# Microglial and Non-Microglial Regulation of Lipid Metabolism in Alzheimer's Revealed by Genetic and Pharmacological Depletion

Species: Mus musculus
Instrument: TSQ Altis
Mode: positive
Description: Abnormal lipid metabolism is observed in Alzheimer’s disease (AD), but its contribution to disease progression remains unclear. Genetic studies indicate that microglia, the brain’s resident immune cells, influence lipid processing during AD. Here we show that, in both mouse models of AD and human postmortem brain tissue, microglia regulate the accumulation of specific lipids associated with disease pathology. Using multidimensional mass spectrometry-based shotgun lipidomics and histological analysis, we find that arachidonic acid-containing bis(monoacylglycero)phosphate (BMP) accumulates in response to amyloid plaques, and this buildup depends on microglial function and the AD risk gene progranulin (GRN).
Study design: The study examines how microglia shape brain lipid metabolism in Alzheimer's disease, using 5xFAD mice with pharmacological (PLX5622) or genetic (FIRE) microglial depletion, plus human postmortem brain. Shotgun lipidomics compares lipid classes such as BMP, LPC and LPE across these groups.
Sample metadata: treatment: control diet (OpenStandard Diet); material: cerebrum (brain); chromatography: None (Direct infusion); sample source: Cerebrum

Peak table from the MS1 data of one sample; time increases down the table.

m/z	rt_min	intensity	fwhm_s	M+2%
952.3	6.13	2.3e5	20	-
991.1	6.13	2.2e5	56	-
626.9	6.13	2.1e5	9	-
733.6	6.15	7.6e5	5	-
887.7	6.15	4.9e5	12	-
987.9	6.15	3.6e5	7	-
638.6	6.15	2.8e5	10	-
903.9	6.15	2.7e5	8	-
912.5	6.15	2.4e5	11	-
638.2	6.15	2.4e5	29	-
962.5	6.15	2.3e5	30	-
728.7	6.15	2.3e5	7	-
950.3	6.15	2.2e5	6	-
986.7	6.15	2.0e5	10	-
873.5	6.16	2.9e5	8	-
956.3	6.16	2.2e5	19	-
715.6	6.17	1.3e6	3	-
892.1	6.17	3.5e5	6	-
852.8	6.17	2.8e5	12	-
946.9	6.17	2.5e5	35	-
979.3	6.17	2.4e5	18	-
976.1	6.17	2.1e5	28	-
613.4	6.19	5.3e5	10	-
614.6	6.19	5.0e5	6	-
828.7	6.19	4.3e5	49	-
978.7	6.19	2.8e5	24	-
905.3	6.19	2.7e5	13	-
967.4	6.19	2.3e5	27	-
935.6	6.19	2.0e5	14	-
780.6	6.20	2.6e6	9	-
654.5	6.20	3.1e5	24	-
663.1	6.20	2.6e5	10	-
824.1	6.20	2.5e5	15	-
919.9	6.20	2.1e5	19	-
625.4	6.21	2.9e5	339	-
637.0	6.21	2.9e5	9	-
619.4	6.21	2.9e5	77	-
868.4	6.21	2.8e5	6	-
667.6	6.21	2.6e5	6	-
976.8	6.21	2.5e5	18	-
990.1	6.21	2.1e5	29	-
898.7	6.23	6.9e5	4	-
600.4	6.23	6.6e5	12	-
897.9	6.23	4.3e5	12	-
974.8	6.23	4.2e5	6	-
889.8	6.23	2.6e5	7	-
998.4	6.23	2.3e5	7	-
922.8	6.23	2.3e5	14	-
912.0	6.24	4.6e5	14	-
749.3	6.24	4.3e5	11	-
918.3	6.24	2.1e5	16	-
826.6	6.25	3.2e5	33	-
967.0	6.25	3.1e5	30	-
902.3	6.25	2.3e5	16	-
853.4	6.25	2.2e5	4	-
676.3	6.25	2.2e5	7	-
861.6	6.27	4.3e5	12	-
960.1	6.27	4.1e5	3	-
713.3	6.27	2.7e5	12	-
845.0	6.27	2.5e5	6	-
642.6	6.28	2.8e5	11	-
913.0	6.28	2.4e5	10	-
991.9	6.28	2.2e5	9	-
951.0	6.28	2.2e5	7	-
929.6	6.29	5.4e5	4	-
726.1	6.29	2.3e5	6	-
964.8	6.29	2.1e5	36	-
922.4	6.29	2.0e5	5	-
927.6	6.31	5.6e5	3	-
825.8	6.31	2.8e5	12	-
624.9	6.31	2.5e5	10	-
963.0	6.31	2.4e5	38	-
749.2	6.32	3.8e5	6	-
873.4	6.32	2.8e5	14	-
972.8	6.32	2.5e5	66	-
957.3	6.32	2.3e5	15	-
635.1	6.33	4.0e5	5	-
635.6	6.33	3.8e5	3	-
925.9	6.33	3.3e5	14	-
982.8	6.33	3.3e5	14	-
884.4	6.33	2.9e5	11	-
888.7	6.33	2.6e5	9	-
721.2	6.33	2.4e5	10	-
989.7	6.33	2.3e5	34	-
883.8	6.35	3.3e5	57	-
941.0	6.35	2.5e5	10	-
878.6	6.35	2.5e5	63	-
703.3	6.35	2.4e5	6	-
728.2	6.35	2.4e5	11	-
945.5	6.35	2.3e5	20	-
617.7	6.35	2.0e5	5	-
954.3	6.35	2.0e5	10	-
914.2	6.36	4.3e5	11	-
963.9	6.36	3.9e5	3	-
744.9	6.36	3.3e5	6	-
969.9	6.36	2.9e5	20	-
910.7	6.36	2.8e5	36	-
963.4	6.36	2.5e5	22	-
870.9	6.36	2.5e5	12	-
994.1	6.36	2.5e5	22	-
